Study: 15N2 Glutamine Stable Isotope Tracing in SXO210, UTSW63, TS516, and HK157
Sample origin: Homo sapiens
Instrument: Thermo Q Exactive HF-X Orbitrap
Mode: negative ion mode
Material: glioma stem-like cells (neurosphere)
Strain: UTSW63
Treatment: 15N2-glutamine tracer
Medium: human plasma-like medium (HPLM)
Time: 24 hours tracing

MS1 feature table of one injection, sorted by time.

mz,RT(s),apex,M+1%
141.013,325,1.0e5,-
318.864,325,9.0e4,-
248.057,325,7.4e4,-
119.059,325,4.8e4,-
294.903,325,3.5e4,-
181.009,326,2.8e5,-
116.972,326,2.4e5,-
202.037,326,4.6e4,-
226.068,326,3.8e4,-
399.106,327,6.9e4,-
352.938,327,5.2e4,-
199.049,327,4.0e4,-
383.132,329,1.2e5,-
163.072,329,9.1e4,-
232.979,329,7.5e4,-
223.093,329,7.1e4,-
124.973,329,6.1e4,-
119.011,329,5.5e4,-
408.912,329,3.8e4,-
336.887,329,3.5e4,-
320.913,329,3.4e4,-
368.919,330,1.3e5,-
76.970,330,8.7e4,-
203.023,330,5.5e4,-
136.999,331,6.8e5,-
286.973,331,1.2e5,-
196.983,331,9.3e4,-
117.055,331,4.7e4,-
368.912,331,3.5e4,-
318.921,332,1.6e5,-
181.015,332,1.3e5,-
178.051,332,1.1e5,-
168.987,332,8.4e4,-
400.867,332,6.2e4,-
222.030,332,5.6e4,-
132.012,332,5.5e4,-
246.074,333,3.3e5,12
249.049,333,2.2e5,14
262.048,333,8.4e4,-
147.045,333,7.5e4,-
204.064,333,5.8e4,-
265.023,333,5.4e4,-
440.859,333,3.5e4,-
176.983,334,1.2e5,-
141.013,334,9.0e4,-
224.849,334,6.2e4,-
125.001,334,6.2e4,-
302.947,337,1.9e5,-
236.918,337,1.7e5,-
264.953,337,4.2e4,-
157.027,338,4.6e4,-
374.920,339,5.3e4,-
101.080,339,4.1e4,-
162.982,339,4.0e4,-
141.007,339,3.5e4,-
140.985,340,1.8e5,-
141.047,340,1.1e5,-
267.073,340,8.1e4,-
122.022,340,7.8e4,-
228.064,340,7.4e4,-
334.895,340,7.1e4,-
212.016,340,5.9e4,-
176.092,340,5.0e4,-
254.967,340,3.3e4,-
231.038,340,3.2e4,-
212.090,341,3.8e5,13
110.036,341,2.7e5,-
215.065,341,1.5e5,-
170.080,341,6.5e4,-
142.996,341,4.7e4,-
276.943,341,3.9e4,-
188.046,341,3.6e4,-
100.004,343,2.2e5,-
360.932,343,1.5e5,-
125.002,343,7.2e4,-
224.850,343,6.2e4,-
240.085,343,4.8e4,-
72.993,344,6.9e5,-
141.048,344,1.7e5,-
384.951,344,9.5e4,-
316.080,344,4.7e4,-
322.088,344,4.4e4,-
300.106,345,1.5e5,-
400.924,345,1.0e5,-
125.002,345,5.9e4,-
146.082,345,4.7e4,-
524.938,345,3.7e4,-
303.081,345,3.5e4,-
458.909,345,3.4e4,-
176.010,346,3.2e4,-
466.896,347,7.0e4,-
176.983,347,6.6e4,-
124.973,347,5.3e4,-
105.019,347,3.4e4,-
246.981,348,2.9e5,-
248.939,348,4.6e4,-
482.870,348,4.4e4,-
416.898,350,4.8e4,-
73.018,350,3.2e4,-
130.051,351,1.1e5,-
